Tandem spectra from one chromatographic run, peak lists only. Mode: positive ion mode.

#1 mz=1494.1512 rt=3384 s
  734.6751 90
  748.6613 12
  760.6809 100
  774.7048 14
  917.7358 4
  943.7421 5
  1435.1827 7

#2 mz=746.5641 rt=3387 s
  184.0459 47
  184.9607 2
  603.7320 9
  604.7333 22
  605.6826 100

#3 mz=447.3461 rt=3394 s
  83.0187 3
  85.0198 27
  99.1239 20
  141.0427 79
  148.9668 8
  287.3238 2
  289.1215 100
  307.1868 37
  429.4577 4
  431.1657 6

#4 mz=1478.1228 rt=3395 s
  718.6241 100
  732.7584 12
  734.6631 6
  744.7318 11
  760.7356 71
  774.7050 9
  901.7284 2
  943.6782 7
  1419.2444 5

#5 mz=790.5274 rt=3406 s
  120.9662 21
  145.9980 3
  164.0086 40
  184.0737 18
  185.0773 4
  186.0781 4
  341.3055 11
  443.2534 4
  461.2648 2
  463.2225 6
  605.5510 13
  627.5349 25
  628.5400 2
  649.5173 100
  650.5222 10
  667.5268 4
  731.5001 2
  747.4936 14
  790.5337 3

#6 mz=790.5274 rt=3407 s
  183.9869 8
  184.9889 3
  186.0020 2
  605.6326 76
  649.6110 100
  667.6191 6
  731.5982 8
  747.5514 95
  748.2637 3

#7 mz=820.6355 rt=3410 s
  184.0063 100
  637.7115 5
  679.6807 57
  761.6365 18
  762.7422 6

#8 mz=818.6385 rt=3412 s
  184.0245 39
  504.4257 2
  552.5328 3
  633.6742 24
  677.7327 17
  758.7033 4
  759.6583 27
  760.7141 100
  775.7007 3

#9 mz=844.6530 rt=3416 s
  183.9957 16
  504.5646 4
  562.5537 4
  588.3801 4
  657.7843 5
  658.8255 11
  659.6675 67
  661.6906 6
  703.6799 55
  746.6791 2
  784.5655 9
  785.6035 51
  786.7101 100
  814.7563 3
  826.7355 16

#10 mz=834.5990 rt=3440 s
  183.9788 100
  524.4872 2
  649.7094 3
  650.6157 8
  651.5970 14
  747.8112 3
  773.7632 2
  774.6082 30
  775.5964 71

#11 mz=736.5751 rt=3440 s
  184.0732 100
  185.0767 25
  186.0776 11
  736.5748 4

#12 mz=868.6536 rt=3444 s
  146.9821 6
  184.0734 100
  218.1494 4
  333.8567 4
  488.2121 5
  504.3452 21
  519.3262 4
  578.5210 4
  600.5091 5
  683.5937 15
  685.4156 64
  778.6574 4
  791.3636 4

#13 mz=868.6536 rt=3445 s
  184.1026 3
  504.5032 12
  586.3825 7
  603.5771 3
  647.7414 2
  683.6930 100
  685.5552 28
  686.5842 3
  727.7329 6
  783.7447 12
  808.7914 10
  809.6525 13
  810.6880 53
  822.6583 2
  850.7189 7

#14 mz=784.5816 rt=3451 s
  184.0203 33
  599.6820 4
  600.6575 20
  601.6459 7
  643.6734 5
  723.8633 13
  724.6783 100
  725.6204 37

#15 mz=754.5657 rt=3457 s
  266.3140 4
  267.3083 4
  364.2998 79
  365.2831 100
  366.2586 45
  389.3503 25
  390.3209 50
  391.3299 34
  613.6125 20
  694.6444 2
  695.5890 12
  711.5540 18
  735.6577 7
  736.6547 29

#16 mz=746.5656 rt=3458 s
  184.0037 76
  184.9936 3
  577.5947 3
  603.6421 7
  604.6672 15
  605.6372 100
  647.5350 2
  683.1991 2

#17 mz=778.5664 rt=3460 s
  295.3600 3
  385.3663 23
  386.3879 38
  387.3899 17
  389.4128 22
  390.3638 54
  392.4016 82
  393.3860 100
  394.3853 41
  637.7209 3
  759.7164 16
  760.7322 30

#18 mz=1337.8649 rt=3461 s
  272.2956 8
  598.3238 6
  603.7488 4
  631.0780 5
  760.9630 4
  786.7606 37
  789.8621 11
  810.7846 8
  836.4921 6
  848.7819 17
  955.0092 6
  968.9649 24
  969.9869 62
  971.0052 73
  972.0364 81
  973.0939 17
  1054.0085 12
  1112.1981 8
  1117.3241 7
  1132.0214 20
  1133.1771 100
  1133.9618 79
  1134.9899 24
  1141.0132 9
  1172.6106 12
  1174.8541 4
  1175.7527 8

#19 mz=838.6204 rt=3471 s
  183.9994 100
  185.0173 24
  186.0343 11
  261.9941 6
  391.2181 14
  440.6835 2
  653.7556 19
  715.5430 29
  756.7940 4
  761.5689 7
  779.7697 4
  791.6700 10

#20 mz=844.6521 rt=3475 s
  184.1445 7
  658.6693 3
  659.7633 100
  682.7231 4
  703.7817 4
  721.7823 5
  784.8062 2
  785.6949 14
  786.7743 53
  801.6771 2
  826.9490 3

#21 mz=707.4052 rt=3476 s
  183.9858 52
  184.9572 4
  321.9725 32
  333.3179 29
  351.3441 100
  566.3874 3
  688.7850 4
  689.7963 13
  690.4466 35

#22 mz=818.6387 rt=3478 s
  184.0352 25
  505.5559 3
  633.7192 100
  676.8088 6
  677.6495 22
  695.5696 5
  759.0873 6
  759.8265 21
  760.7803 22
  775.6733 20

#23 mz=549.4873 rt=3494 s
  211.1553 3
  237.1897 7
  239.1774 5
  247.2138 2
  252.2910 2
  264.2345 100
  265.2473 36
  282.2708 9
  284.2907 5
  285.3494 3
  313.3088 6
  518.5633 10
  519.6043 8
  530.5864 56
  531.6197 45

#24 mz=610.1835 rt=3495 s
  147.0656 3
  149.0449 16
  167.0555 2
  221.0844 30
  225.0429 2
  239.0951 11
  266.9991 7
  281.0512 18
  285.0097 24
  299.0618 16
  326.9659 2
  344.9768 4
  355.0701 100
  400.9847 15
  415.0369 11
  418.9952 5
  489.0555 2

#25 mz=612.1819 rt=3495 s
  147.0654 4
  149.0448 25
  150.0439 3
  151.0417 5
  167.0553 4
  221.0842 36
  222.0849 10
  223.0807 12
  239.0950 16
  240.0955 5
  241.0910 6
  266.9989 7
  267.9986 3
  268.9958 6
  281.0510 18
  282.0512 9
  283.0485 13
  285.0096 27
  286.0098 11
  287.0067 17
  299.0616 15
  300.0619 8
  301.0591 10
  344.9769 4
  346.9740 4
  355.0700 70
  356.0704 49
  357.0674 100
  400.9839 6
  401.9853 7
  402.9823 19
  415.0355 4
  416.0371 5
  417.0349 14
  420.9937 7
  491.0552 4

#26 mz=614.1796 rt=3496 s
  149.0447 23
  150.0434 5
  151.0415 12
  221.0843 25
  222.0851 13
  223.0809 26
  224.0826 5
  239.0949 10
  240.0954 6
  241.0918 10
  268.9948 7
  281.0507 9
  282.0513 9
  283.0482 17
  284.0507 5
  285.0099 12
  285.0463 5
  286.0095 11
  287.0066 25
  288.0066 7
  289.0040 7
  299.0612 9
  300.0618 8
  301.0588 18
  302.0589 6
  355.0702 21
  356.0705 36
  357.0675 100
  358.0674 49
  359.0657 54
  402.9833 10
  403.9814 8
  404.9798 12
  417.0335 8
  418.0349 6
  419.0323 9

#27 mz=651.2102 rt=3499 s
  191.1707 2
  209.1954 2
  247.1948 3
  259.1530 2
  262.2931 5
  280.1056 2
  284.2873 3
  297.2696 4
  316.2254 3
  327.2231 2
  339.3047 3
  340.3569 7
  368.2049 3
  369.4071 2
  443.3553 4
  477.3748 5
  491.4733 2
  510.4716 2
  539.4187 2
  563.8737 2
  587.6217 3
  590.5030 5
  593.6459 2
  595.5449 9
  598.4571 3
  603.7817 2
  604.6490 2
  614.7941 4
  615.6929 5
  616.7452 6
  619.8719 3
  620.8778 3
  631.4426 2
  632.6884 100
  633.7637 76
  634.6877 5

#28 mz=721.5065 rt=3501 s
  184.0561 55
  184.9959 15
  186.1575 19
  221.0985 10
  422.3719 8
  480.7847 6
  482.6955 3
  493.4980 13
  580.7753 100
  596.6470 9
  601.5481 7
  604.7902 3
  606.5139 4
  627.1351 4
  640.0547 4
  661.8735 9
  663.7221 24
  679.6147 12
  702.6875 19
  703.7480 14

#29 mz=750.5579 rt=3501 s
  120.9657 6
  135.1151 2
  146.9820 5
  164.0081 14
  181.2061 3
  184.0732 100
  185.0769 30
  186.0769 10
  305.2948 2
  335.8401 2
  361.2740 3
  364.2617 3
  383.1073 3
  387.2888 12
  392.2915 3
  441.2398 4
  446.9890 3
  587.5387 8
  607.3868 4
  609.5226 6
  626.5219 4
  707.5002 23

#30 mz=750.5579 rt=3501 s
  163.9170 2
  184.0539 100
  185.0262 15
  359.3522 6
  364.3499 33
  387.4405 24
  390.3471 38
  392.4296 23
  412.4146 12
  441.4735 2
  565.6611 8
  587.6092 5
  607.6764 7
  609.6979 14
  625.6940 40
  626.6743 29
  627.7603 4
  635.7361 2
  663.5845 47
  664.6271 3
  707.6504 91
  708.6423 5
  732.6917 14
  733.3759 2

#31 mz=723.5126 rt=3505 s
  184.1630 3
  451.4594 3
  468.3625 2
  552.7158 2
  577.6954 6
  599.6094 84
  607.6289 4
  608.5213 4
  663.6823 43
  664.5896 100
  705.5871 7

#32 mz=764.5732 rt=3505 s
  183.9942 100
  184.9931 40
  185.9822 34
  186.9772 7
  236.2487 15
  264.3260 17
  280.3356 2
  378.3006 70
  387.3375 26
  392.4202 5
  404.2706 4
  406.4645 2
  579.6780 23
  583.9006 2
  584.6680 43
  586.7454 7
  602.7931 13
  607.5219 2
  609.6175 3
  623.6752 10
  663.5886 10
  664.5366 17
  665.5541 16
  746.7557 13

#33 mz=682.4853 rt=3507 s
  145.0360 6
  165.0434 6
  199.1575 4
  223.0622 6
  249.2874 3
  270.2551 6
  311.3260 8
  322.3243 10
  323.3629 3
  382.2997 10
  397.7705 4
  410.2720 8
  414.2638 3
  429.3871 5
  437.5096 2
  446.5302 2
  468.5493 5
  536.6292 2
  537.6368 2
  555.0765 16
  558.6304 4
  577.6096 3
  583.7518 2
  584.7103 15
  622.8715 7
  648.6364 3
  664.9340 79
  665.6819 100
  673.7179 19

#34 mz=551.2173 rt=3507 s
  221.0845 5
  222.0850 3
  383.1406 3
  439.2033 28
  495.2657 100

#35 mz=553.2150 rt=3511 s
  149.0448 28
  150.0436 9
  151.0415 9
  221.0842 37
  222.0849 31
  223.0812 28
  224.0820 10
  225.0432 24
  226.0431 11
  227.0387 16
  228.0396 4
  239.0954 12
  240.0955 14
  241.0915 12
  281.0541 5
  282.0517 9
  283.0483 8
  284.0488 8
  295.1035 5
  296.1026 9
  297.1013 7
  298.1021 7
  300.0618 5
  301.0589 9
  302.0571 6
  327.0642 4
  372.1219 5
  383.1395 5
  384.1468 8
  385.1464 5
  439.2059 12
  440.2059 54
  441.2098 38
  495.2623 14
  496.2692 84
  497.2719 100

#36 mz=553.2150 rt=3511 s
  221.0467 13
  222.0486 17
  223.0772 16
  224.0422 6
  238.9894 4
  240.0590 3
  241.0559 3
  295.0839 5
  296.1014 7
  297.0921 9
  298.1664 8
  369.2366 4
  370.1581 10
  371.1426 14
  372.1539 23
  444.2239 4
  445.1904 6
  446.2154 15
  495.3481 15
  496.3527 97
  497.3379 65
  520.2595 5
  534.4945 4
  536.1071 100

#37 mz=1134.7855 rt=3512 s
  264.2899 4
  612.8773 4
  630.7567 70
  648.8949 7
  792.8000 7
  810.7968 4
  954.9142 18
  972.0037 4
  972.9070 10
  1116.9053 100

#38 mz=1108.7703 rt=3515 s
  586.7734 3
  604.7201 59
  622.7952 8
  766.9437 11
  784.7812 3
  928.8973 20
  946.8710 8
  1090.9512 100

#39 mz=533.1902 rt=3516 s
  137.0985 4
  138.9892 3
  149.1326 4
  161.1001 4
  165.0876 2
  178.0690 2
  183.1174 4
  194.1841 3
  221.0935 100
  223.1942 2
  225.1013 3
  239.1083 23
  249.1808 4
  255.2486 3
  265.2578 10
  276.2386 2
  295.1903 27
  369.2161 54
  371.2690 2
  407.4704 3
  419.4079 2
  421.7159 5
  434.9252 2
  436.4220 2
  443.1306 32
  457.5603 3
  459.5278 8
  475.2718 2
  496.8461 10
  502.5031 2
  505.8186 8
  514.8818 14
  516.4332 30
  517.3052 11
  524.9338 6

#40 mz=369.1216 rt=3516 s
  147.0658 17
  149.0449 100
  167.0555 17
  225.0432 5
  281.0512 48
  299.0619 41

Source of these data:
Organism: Homo sapiens
Instrument: LTQ Orbitrap Velos
Study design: Primary human lung fibroblasts were infected with recombinant MERS coronavirus (icMERS-CoV) or mock-infected, and cells were collected over a 0 to 48 h time course for lipidomics. The design compares infected with time-matched mock cells, with five replicates per condition.
Run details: time: 12 h; treatment: mock infection (no virus); method: lipidomics LC-MS/MS, positive mode, HSS T3, LTQ Orbitrap Velos; material: primary lung fibroblasts
Data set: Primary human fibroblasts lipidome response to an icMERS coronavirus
